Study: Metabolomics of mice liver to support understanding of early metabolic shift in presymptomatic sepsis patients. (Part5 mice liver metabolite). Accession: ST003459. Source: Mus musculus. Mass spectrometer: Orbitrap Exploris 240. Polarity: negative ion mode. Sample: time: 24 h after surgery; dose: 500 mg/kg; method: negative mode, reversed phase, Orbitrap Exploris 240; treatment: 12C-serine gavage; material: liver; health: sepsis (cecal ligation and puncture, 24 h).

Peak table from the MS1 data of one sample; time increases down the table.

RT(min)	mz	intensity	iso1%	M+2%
0.07	119.908	2.3e5	-	-
0.12	221.842	1.2e5	-	-
0.12	265.851	5.4e4	-	-
0.13	219.845	1.8e5	-	-
0.13	255.822	5.5e4	-	-
0.14	201.889	1.7e5	-	-
0.14	203.886	1.1e5	-	-
0.14	257.819	5.4e4	-	-
0.16	129.867	1.1e5	-	-
0.16	154.974	1.1e5	-	-
0.17	102.949	2.9e5	-	-
0.17	167.928	2.8e5	-	-
0.17	213.915	1.8e5	-	-
0.17	136.910	1.0e5	-	-
0.17	347.832	6.1e4	-	-
0.18	229.874	2.2e5	-	-
0.18	169.925	8.6e4	-	-
0.18	344.829	4.2e4	-	-
0.19	189.870	1.0e5	-	-
0.19	197.808	8.7e4	-	-
0.19	213.873	8.0e4	-	-
0.19	143.884	7.1e4	-	-
0.19	165.844	6.4e4	-	-
0.19	224.896	6.2e4	-	-
0.19	240.872	3.8e4	-	-
0.20	161.850	1.7e5	-	-
0.20	163.847	1.7e5	-	-
0.20	187.874	1.5e5	-	-
0.20	133.907	9.5e4	-	-
0.20	238.875	8.2e4	-	-
0.20	123.878	7.7e4	-	-
0.20	195.811	7.1e4	-	-
0.20	234.924	5.2e4	-	-
0.20	342.832	4.2e4	-	-
0.22	209.834	1.5e5	-	-
0.22	219.863	1.2e5	-	-
0.22	148.879	8.1e4	-	-
0.22	228.846	5.7e4	-	-
0.24	91.912	9.4e4	-	-
0.24	150.983	6.9e4	-	-
0.24	242.887	5.0e4	-	-
0.25	133.907	1.2e5	-	-
0.25	223.902	1.0e5	-	-
0.25	226.900	6.2e4	-	-
0.25	155.909	5.7e4	-	-
0.25	125.899	5.6e4	-	-
0.25	136.902	4.0e4	-	-
0.26	463.794	1.1e5	-	-
0.26	232.931	7.3e4	-	-
0.26	237.930	4.5e4	-	-
0.27	143.935	1.4e5	-	-
0.27	161.926	4.3e4	-	-
0.29	656.715	2.3e5	31	19
0.29	482.790	1.1e5	22	-
0.29	138.860	6.5e4	-	-
0.29	334.880	4.6e4	-	-
0.30	348.859	2.4e5	-	-
0.30	144.943	1.8e5	-	-
0.30	146.923	1.6e5	-	-
0.30	196.941	1.2e5	-	-
0.30	197.940	9.5e4	-	-
0.30	611.717	8.8e4	-	-
0.30	654.720	7.6e4	-	-
0.30	188.942	6.7e4	-	-
0.30	184.957	5.9e4	-	-
0.30	305.870	4.0e4	-	-
0.31	511.793	2.4e5	23	6
0.31	239.903	2.3e5	-	-
0.31	465.787	2.1e5	47	-
0.31	362.875	1.1e5	29	-
0.31	298.835	9.3e4	-	-
0.31	274.859	8.8e4	22	-
0.31	498.785	8.3e4	-	-
0.31	262.858	8.0e4	-	-
0.31	121.913	8.0e4	-	-
0.31	200.933	7.7e4	-	-
0.31	148.919	7.0e4	-	-
0.31	189.932	6.6e4	-	-
0.31	159.887	6.5e4	-	-
0.31	321.872	5.7e4	-	-
0.31	229.937	4.3e4	-	-
0.31	599.717	4.3e4	-	-
0.31	500.784	4.3e4	-	-
0.31	455.786	4.2e4	-	-
0.32	136.910	2.5e5	-	-
0.32	494.790	1.7e5	26	37
0.32	102.934	1.2e5	-	-
0.32	453.786	9.4e4	-	-
0.32	335.862	9.1e4	-	-
0.32	100.904	5.9e4	-	-
0.32	316.870	5.6e4	28	43
0.32	263.866	5.3e4	-	-
0.32	420.790	4.5e4	-	-
0.32	104.929	4.4e4	-	-
0.32	142.897	4.1e4	-	-
0.32	169.945	3.8e4	-	-
0.33	307.856	2.7e5	-	-
0.33	326.830	2.6e5	11	36
0.33	308.864	2.5e5	-	-
0.33	100.905	1.7e5	-	-
0.33	416.797	1.3e5	20	30
0.33	554.720	1.3e5	16	41
0.33	188.933	1.2e5	-	-
0.33	334.863	1.2e5	-	-
0.33	182.897	1.1e5	-	-
0.33	349.868	1.1e5	-	-
0.33	138.907	9.7e4	-	-
0.33	145.941	9.3e4	-	-
0.33	408.789	7.9e4	-	-
0.33	330.887	7.8e4	-	-
0.33	163.929	7.3e4	-	-
0.33	199.936	6.6e4	-	-
0.33	270.866	6.6e4	-	-
0.33	484.789	6.4e4	-	-
0.33	92.920	6.4e4	-	-
0.33	197.890	5.9e4	-	-
0.33	207.919	5.7e4	-	-
0.33	147.939	5.6e4	-	-
0.33	292.869	5.5e4	-	-
0.33	100.953	5.5e4	-	-
0.33	562.728	5.4e4	-	-
0.33	252.829	5.4e4	-	-
0.33	280.869	5.3e4	-	-
0.33	340.854	5.2e4	-	-
0.33	203.906	5.0e4	-	-
0.33	342.871	5.0e4	-	-
0.33	316.801	4.7e4	-	-
0.33	349.836	4.6e4	-	-
0.33	123.911	4.4e4	-	-
0.33	343.870	4.2e4	-	-
0.33	509.797	4.0e4	-	-
0.35	212.882	6.0e4	-	-
0.35	466.817	5.1e4	-	-
0.35	172.938	4.8e4	-	-
0.36	461.794	1.3e5	-	-
0.37	153.900	5.3e4	-	-
0.38	154.947	1.6e5	-	-
0.38	210.885	7.7e4	-	-
0.39	178.880	7.7e4	-	-
0.42	334.838	1.3e5	-	-
0.42	180.879	3.8e4	-	-
0.43	232.764	1.7e5	-	-
0.43	159.869	1.2e5	-	-
0.43	234.761	1.1e5	-	-
0.43	230.766	9.1e4	-	-
0.43	168.946	4.0e4	-	-
0.44	142.947	4.8e4	-	-
0.48	336.835	5.1e4	-	-
0.52	215.927	4.3e4	-	-
0.62	141.913	4.3e4	-	-
0.64	352.853	7.5e4	-	-
0.70	129.936	9.4e4	-	-
0.70	213.873	7.9e4	-	-
0.70	169.907	6.3e4	-	-
0.70	173.926	4.8e4	-	-
0.70	309.856	4.1e4	-	-
0.71	199.899	1.8e5	-	-
0.71	223.902	1.2e5	-	-
0.71	143.884	7.8e4	-	-
0.73	156.895	4.3e4	-	-
0.75	455.758	3.8e4	-	-
0.77	153.913	1.7e5	-	-
0.77	187.874	1.6e5	-	-
0.77	189.871	1.1e5	-	-
0.77	129.867	1.1e5	-	-
0.77	151.897	3.9e4	-	-
0.78	123.902	1.5e5	-	-
0.78	123.878	8.0e4	-	-
0.78	122.894	4.2e4	-	-
0.78	210.879	4.0e4	-	-
0.80	219.863	1.5e5	-	-
0.80	315.864	8.3e4	-	-
0.80	148.879	6.6e4	-	-
0.80	293.885	6.2e4	-	-
0.80	265.890	5.1e4	-	-
0.80	195.811	4.2e4	-	-
0.83	275.919	6.3e4	-	-
0.88	242.887	4.3e4	-	-
0.92	170.871	1.6e5	-	-
0.92	231.871	9.2e4	-	-
0.92	308.865	7.2e4	-	-
0.92	183.848	5.8e4	-	-
0.92	153.900	4.6e4	-	-
0.92	189.858	4.5e4	-	-
0.92	193.877	4.2e4	-	-
0.92	163.929	3.9e4	-	-
0.93	160.842	2.1e5	-	-
0.93	162.839	2.0e5	-	-
0.93	126.881	1.6e5	-	-
0.93	128.878	1.1e5	-	-
0.93	172.868	9.7e4	-	-
0.93	187.861	7.5e4	-	-
0.93	248.887	4.2e4	-	-
0.93	339.838	4.1e4	-	-
0.93	185.845	3.8e4	-	-
0.94	164.836	6.6e4	-	-
0.96	219.845	1.7e5	-	-
0.96	159.894	4.4e4	-	-
0.97	163.847	1.3e5	-	-
0.97	161.850	1.3e5	-	-
0.97	221.842	1.1e5	-	-
0.97	209.834	1.0e5	-	-
0.97	197.808	5.7e4	-	-
0.97	165.844	4.8e4	-	-
0.97	228.846	4.6e4	-	-
0.97	257.819	4.5e4	-	-
0.99	238.875	9.1e4	-	-
0.99	246.965	5.9e4	-	-
0.99	255.822	5.4e4	-	-
1.00	248.904	1.1e5	-	-
1.00	220.909	7.8e4	-	-
1.00	103.920	5.6e4	-	-
1.00	157.863	4.4e4	-	-
1.00	195.907	4.1e4	-	-
1.01	163.941	2.6e5	-	-
1.01	131.984	2.0e5	-	-
1.01	418.893	1.6e5	24	26
1.01	233.931	1.4e5	-	-
1.01	294.880	1.4e5	29	42
1.01	178.949	1.1e5	-	-
1.01	275.906	1.1e5	-	-
1.01	386.939	1.0e5	-	-
1.01	532.874	7.3e4	-	-
1.01	303.913	7.2e4	-	-
1.01	244.964	4.3e4	-	-
1.02	402.917	2.4e5	32	31
1.02	312.903	2.4e5	-	-
1.02	320.886	1.7e5	-	-
1.02	314.900	1.6e5	-	-
1.02	434.867	1.3e5	18	22
1.02	144.904	1.3e5	-	-
1.02	325.881	1.1e5	-	-
1.02	110.943	1.1e5	-	-
1.02	316.898	1.1e5	-	-
1.02	154.933	1.1e5	-	-
1.02	276.876	1.1e5	28	59
1.02	146.901	1.0e5	-	-
1.02	188.894	9.1e4	-	-
1.02	327.877	8.9e4	-	-
1.02	289.949	8.6e4	-	-
1.02	100.914	7.6e4	-	-
1.02	102.911	7.0e4	-	-
1.02	156.930	6.9e4	-	-
1.02	548.850	6.8e4	-	-
1.02	190.891	6.8e4	-	-
1.02	260.919	6.7e4	-	-
1.02	340.946	6.3e4	-	-
1.02	334.824	5.9e4	-	-
1.02	102.989	5.8e4	-	-
1.02	388.937	5.6e4	-	-
1.02	205.936	5.3e4	-	-
1.02	117.936	5.0e4	-	-
1.02	312.917	5.0e4	-	-
1.02	317.886	4.8e4	-	-
1.02	450.842	4.6e4	-	-
1.02	192.890	4.6e4	-	-
1.02	198.923	4.2e4	-	-
1.02	307.818	4.1e4	-	-
1.02	306.829	3.9e4	-	-
1.03	134.875	2.6e5	-	-
1.03	179.936	1.8e5	-	-
1.03	180.862	1.7e5	-	-
1.03	178.865	1.4e5	-	-
1.03	182.860	8.0e4	-	-
1.03	140.868	5.5e4	-	-
1.03	336.821	4.7e4	-	-
1.03	285.909	4.2e4	-	-
1.03	203.868	4.0e4	-	-
1.03	157.881	4.0e4	-	-
1.03	159.878	3.8e4	-	-
1.04	174.829	1.2e5	-	-
1.04	207.837	9.1e4	-	-
1.04	257.914	8.7e4	-	-
1.04	205.840	8.3e4	-	-
1.04	193.840	5.2e4	-	-
1.04	191.843	4.6e4	-	-
1.07	131.083	1.4e5	-	-
1.07	84.991	8.8e4	-	-
1.07	226.966	4.2e4	-	-
1.08	180.879	2.8e5	-	-
1.08	145.098	2.4e5	-	-
1.08	258.916	9.5e4	-	-
1.08	410.864	8.4e4	-	-
1.08	232.130	5.9e4	-	-
1.09	216.928	2.0e5	-	-
1.09	248.918	1.5e5	-	-
1.09	176.936	1.4e5	-	-
1.09	198.918	9.9e4	-	-
1.09	194.946	8.6e4	-	-
1.09	426.838	7.1e4	-	-
1.09	192.929	5.8e4	-	-
1.10	258.038	1.4e5	-	-
1.10	356.999	6.3e4	-	-
1.11	99.009	1.1e5	-	-
1.12	96.960	3.0e5	-	-
1.12	216.135	1.4e5	-	-
1.12	201.071	1.3e5	-	-
1.12	203.087	8.9e4	-	-
1.12	136.910	8.4e4	-	-
1.12	203.074	8.0e4	-	-
1.12	199.001	7.3e4	-	-
1.12	244.963	6.0e4	-	-
1.13	131.046	2.7e5	-	-
1.13	127.870	2.4e5	-	-
1.13	165.844	1.9e5	-	-
1.13	125.007	1.7e5	-	-
1.13	79.958	1.4e5	-	-
1.13	191.995	1.3e5	-	-
1.13	254.034	1.2e5	-	-
1.13	138.860	1.1e5	-	-
1.13	88.040	1.1e5	-	-
1.13	223.932	9.7e4	-	-
1.13	115.004	6.0e4	-	-
1.13	125.004	5.8e4	-	-
1.13	225.061	5.0e4	-	-
1.13	126.881	3.8e4	-	-
1.15	178.815	3.0e5	-	-
1.15	255.822	2.6e5	-	-
1.15	257.819	2.0e5	-	-
1.15	215.869	1.8e5	-	-
1.15	87.009	1.7e5	-	-
1.15	209.030	1.4e5	-	-
1.15	176.817	1.4e5	-	-
1.15	210.910	5.3e4	-	-
1.15	173.009	5.0e4	-	-
1.16	214.049	2.4e5	-	-
1.16	108.013	1.9e5	-	-
1.16	129.936	1.9e5	-	-
1.16	310.941	1.2e5	-	-
1.16	103.004	1.2e5	-	-
1.16	168.981	1.2e5	-	-
1.16	144.952	7.6e4	-	-
1.16	85.947	6.6e4	-	-
1.17	170.833	2.3e5	-	-
1.17	142.944	1.9e5	-	-
1.17	183.848	1.3e5	-	-
1.17	177.913	1.2e5	-	-
1.17	221.903	1.0e5	-	-
1.17	218.078	1.0e5	-	-
1.17	233.971	8.6e4	-	-
1.17	158.931	6.9e4	-	-
1.17	205.035	6.8e4	-	-
1.17	203.937	5.8e4	-	-
1.17	179.910	4.6e4	-	-
1.18	289.974	1.9e5	-	-
1.18	161.057	1.4e5	-	-
1.18	189.858	1.1e5	-	-
1.18	274.141	1.0e5	-	-
1.18	299.919	1.0e5	-	-
1.19	270.935	1.5e5	-	-
1.19	576.076	1.5e5	-	-
1.19	159.030	1.2e5	-	-
1.19	272.932	1.0e5	-	-
1.19	244.987	8.8e4	-	-
1.19	285.990	8.4e4	-	-
1.19	225.100	5.8e4	-	-
1.19	213.049	4.4e4	-	-
1.20	258.979	1.1e5	-	-
1.21	189.052	2.2e5	-	-
1.21	163.025	1.5e5	-	-
1.21	131.083	1.4e5	-	-
1.21	298.114	1.2e5	-	-
1.21	202.084	1.1e5	-	-
1.21	325.125	1.0e5	-	-
1.21	242.052	8.5e4	-	-
1.21	559.068	5.6e4	-	-
1.21	264.041	5.4e4	-	-
1.22	302.101	2.6e5	-	-
1.22	319.984	2.4e5	-	-
1.22	286.974	1.7e5	-	-
1.22	75.009	1.7e5	-	-
1.22	235.942	1.4e5	-	-
1.22	246.073	1.3e5	-	-
1.22	131.035	1.1e5	-	-
1.22	346.010	1.1e5	-	-
1.22	242.080	9.9e4	-	-
1.22	171.041	8.4e4	-	-
1.22	149.046	8.0e4	-	-
1.22	205.053	7.9e4	-	-
1.22	152.996	7.0e4	-	-
1.22	221.047	6.1e4	-	-
1.22	211.001	5.8e4	-	-
1.22	113.989	4.2e4	-	-
1.22	355.093	4.2e4	-	-
1.23	161.046	2.9e5	-	-
1.23	245.971	2.0e5	-	-
1.23	143.035	1.6e5	-	-
1.23	347.018	1.5e5	-	-
1.23	300.039	1.4e5	-	-
1.23	135.030	1.4e5	-	-
1.23	547.169	1.1e5	-	-
1.23	273.979	8.9e4	-	-
1.23	85.030	6.8e4	-	-
1.23	275.125	6.1e4	-	-
1.23	370.026	5.9e4	-	-
1.23	379.021	5.3e4	-	-
1.23	167.952	4.6e4	-	-
1.24	205.083	1.9e5	-	-
1.26	247.810	1.7e5	-	-
1.26	343.892	1.4e5	-	-
